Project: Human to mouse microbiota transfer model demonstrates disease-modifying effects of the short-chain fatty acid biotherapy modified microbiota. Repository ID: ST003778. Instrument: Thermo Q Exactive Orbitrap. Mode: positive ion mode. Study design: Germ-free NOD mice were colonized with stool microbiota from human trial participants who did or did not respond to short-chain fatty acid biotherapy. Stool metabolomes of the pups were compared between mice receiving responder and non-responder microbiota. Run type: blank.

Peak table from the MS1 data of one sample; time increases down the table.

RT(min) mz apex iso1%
26.87 212.1827 8.8e4 -
26.90 212.1124 3.9e5 -
26.92 434.8132 1.2e5 -
26.93 212.0149 1.5e5 -
26.95 212.0561 3.6e5 -
26.95 212.1404 1.1e5 -
26.96 102.0340 2.7e5 -
26.96 111.0394 1.8e5 -
27.01 88.0755 2.0e5 -
27.03 159.0082 2.9e5 -
27.03 166.0509 2.0e5 -
27.05 148.0396 1.5e5 -
27.05 471.3545 1.3e5 -
27.06 99.9707 3.2e5 -
27.06 143.0305 3.0e5 -
27.06 156.0771 1.6e5 -
27.06 230.1754 1.3e5 -
27.08 182.0242 3.3e5 -
27.08 313.2208 2.5e5 -
27.08 290.0890 2.2e5 -
27.08 309.1667 2.1e5 -
27.08 310.0759 1.9e5 -
27.08 209.0693 1.8e5 -
27.08 204.1109 1.6e5 -
27.08 262.1439 1.4e5 -
27.08 264.1595 1.1e5 -
27.09 102.0340 3.3e5 -
27.09 261.1215 2.1e5 -
27.09 311.1862 2.0e5 -
27.09 121.0399 1.3e5 -
27.09 332.1862 1.0e5 -
27.09 175.1123 8.5e4 -
27.11 125.0198 2.5e5 -
27.11 143.1183 1.4e5 -
27.11 133.0974 1.4e5 -
27.11 111.0919 1.3e5 -
27.11 117.9814 1.3e5 -
27.11 141.1025 1.1e5 -
27.11 137.0462 1.0e5 -
27.11 333.1665 9.6e4 -
27.11 205.0866 9.3e4 -
27.11 243.1960 9.2e4 -
27.12 244.1910 3.4e5 -
27.12 212.9291 2.3e5 -
27.12 222.1220 2.0e5 -
27.12 136.0219 2.0e5 -
27.12 197.9543 1.7e5 -
27.12 212.1772 1.7e5 -
27.12 246.2066 1.6e5 -
27.12 204.0359 9.7e4 -
27.12 465.2058 9.6e4 -
27.12 125.1075 9.2e4 -
27.14 117.0661 2.5e5 -
27.14 168.9987 2.1e5 -
27.14 182.0818 1.7e5 -
27.14 293.1751 1.6e5 -
27.14 142.0978 1.6e5 -
27.14 198.9516 1.2e5 -
27.16 290.9063 3.2e5 -
27.16 167.0345 2.3e5 -
27.16 124.0873 2.2e5 -
27.16 281.1285 2.2e5 -
27.16 191.9995 2.2e5 -
27.16 275.9317 2.0e5 -
27.16 114.0664 1.7e5 -
27.16 284.2224 1.2e5 -
27.16 269.2118 1.2e5 -
27.17 179.1073 3.7e5 -
27.17 128.1185 3.0e5 -
27.17 85.0762 2.7e5 -
27.17 113.9639 2.5e5 -
27.17 273.0764 2.2e5 -
27.17 352.9093 1.7e5 -
27.17 130.0978 1.6e5 -
27.17 177.0916 1.4e5 -
27.17 87.0918 1.3e5 -
27.17 276.9289 1.1e5 -
27.17 181.1590 9.6e4 -
27.19 391.9608 3.3e5 -
27.19 312.9871 2.9e5 -
27.19 236.0729 1.8e5 -
27.19 145.1339 1.7e5 -
27.19 297.2428 1.6e5 -
27.19 486.0199 1.6e5 -
27.19 98.0714 1.5e5 -
27.19 115.0868 1.5e5 -
27.19 474.8940 9.9e4 -
27.19 128.0821 9.0e4 -
27.20 140.0821 2.6e5 -
27.20 87.0554 1.1e5 -
27.20 137.0816 1.0e5 -
27.20 196.1065 9.5e4 -
27.22 212.1230 4.1e5 -
27.22 340.1912 3.9e5 -
27.22 227.1385 2.6e5 -
27.22 157.0865 1.1e5 -
27.22 141.0661 8.8e4 -
27.23 314.9832 1.6e5 -
27.23 107.9670 1.5e5 -
27.23 195.0658 1.2e5 -
27.25 100.0394 1.6e5 -
27.25 119.0857 1.4e5 -
27.25 126.0665 1.2e5 -
27.26 240.1427 1.9e5 -
27.26 158.0814 1.9e5 -
27.26 143.1070 1.3e5 -
27.28 257.1524 3.8e5 -
27.28 156.1135 3.0e5 -
27.28 173.1289 2.4e5 -
27.28 124.0971 2.2e5 -
27.29 142.0866 2.7e5 -
27.29 185.1543 2.4e5 -
27.29 463.3559 2.0e5 -
27.29 154.0865 1.8e5 -
27.31 127.0868 1.9e5 -
27.33 299.2586 2.9e5 -
27.33 399.2514 2.8e5 -
27.33 293.2235 2.1e5 -
27.33 183.1020 2.1e5 -
27.33 163.1121 2.0e5 -
27.34 298.2742 3.9e5 -
27.34 332.2590 3.4e5 -
27.34 340.7048 3.0e5 -
27.36 88.0757 3.5e5 -
27.36 119.0398 2.5e5 -
27.36 251.1645 2.5e5 -
27.37 340.4221 4.2e5 -
27.37 432.8865 3.7e5 -
27.37 268.1911 3.7e5 -
27.37 145.0974 3.2e5 -
27.37 209.1906 3.0e5 -
27.37 284.1986 2.9e5 -
27.39 229.1911 3.2e5 -
27.39 169.0975 2.7e5 -
27.40 117.0701 3.5e5 -
27.40 135.1016 3.3e5 -
27.40 352.3056 3.1e5 -
27.42 196.1702 3.6e5 -
27.42 210.1493 3.3e5 -
27.43 288.2533 4.0e5 -
27.43 268.1551 3.9e5 -
27.43 149.0599 3.9e5 -
27.43 215.1656 3.1e5 -
27.43 191.1799 2.8e5 -
27.45 445.9192 3.0e5 -
27.46 198.1494 4.2e5 -
27.46 250.1796 4.1e5 -
27.46 316.2851 3.9e5 -
27.46 199.1807 3.7e5 -
27.49 128.1072 3.9e5 -
27.49 111.0555 2.9e5 -
27.51 111.0441 3.2e5 -
27.51 305.2516 3.2e5 -
27.54 92.0425 4.1e5 -
27.56 356.2804 4.2e5 -
27.56 118.0653 3.9e5 -
27.56 216.2326 3.8e5 -
27.59 217.1588 3.7e5 -
27.60 85.1270 4.1e5 -
27.62 163.1234 3.8e5 -
27.65 89.0711 4.0e5 -
27.65 316.2849 3.9e5 -
27.65 214.1002 3.6e5 -
27.65 116.0708 3.2e5 -
27.65 117.0912 2.4e5 -
27.68 185.1289 2.7e5 -
27.69 157.1340 3.7e5 -
27.71 178.1232 3.9e5 -
27.71 219.0479 3.8e5 -
27.71 88.0758 3.7e5 -
27.72 193.1341 3.8e5 -
27.75 143.1183 3.3e5 -
27.75 241.1549 3.3e5 -
27.79 566.4287 3.0e5 -
27.82 219.1749 2.7e5 -
27.85 250.1189 3.5e5 -
27.86 100.1091 3.9e5 -
27.86 193.0972 3.6e5 -
27.86 235.0811 3.1e5 -
27.86 152.0707 2.8e5 -
27.88 150.0917 3.9e5 -
27.88 190.1082 3.3e5 -
27.88 146.0814 2.4e5 -
27.91 415.2227 3.3e5 -
27.91 111.0442 2.7e5 -
27.92 109.1014 3.9e5 -
27.95 170.1181 3.7e5 -
27.97 177.1279 3.3e5 -
27.97 304.2485 3.1e5 -
27.99 163.1332 4.0e5 -
27.99 198.1493 3.6e5 -
27.99 182.1541 3.3e5 -
28.00 302.5658 4.1e5 -
28.00 202.9220 2.9e5 -
28.00 310.2427 2.8e5 -
28.00 105.0337 2.1e5 -
28.02 498.3432 3.8e5 -
28.03 272.2341 3.2e5 -
28.03 318.8999 2.4e5 -
28.05 131.1182 3.9e5 -
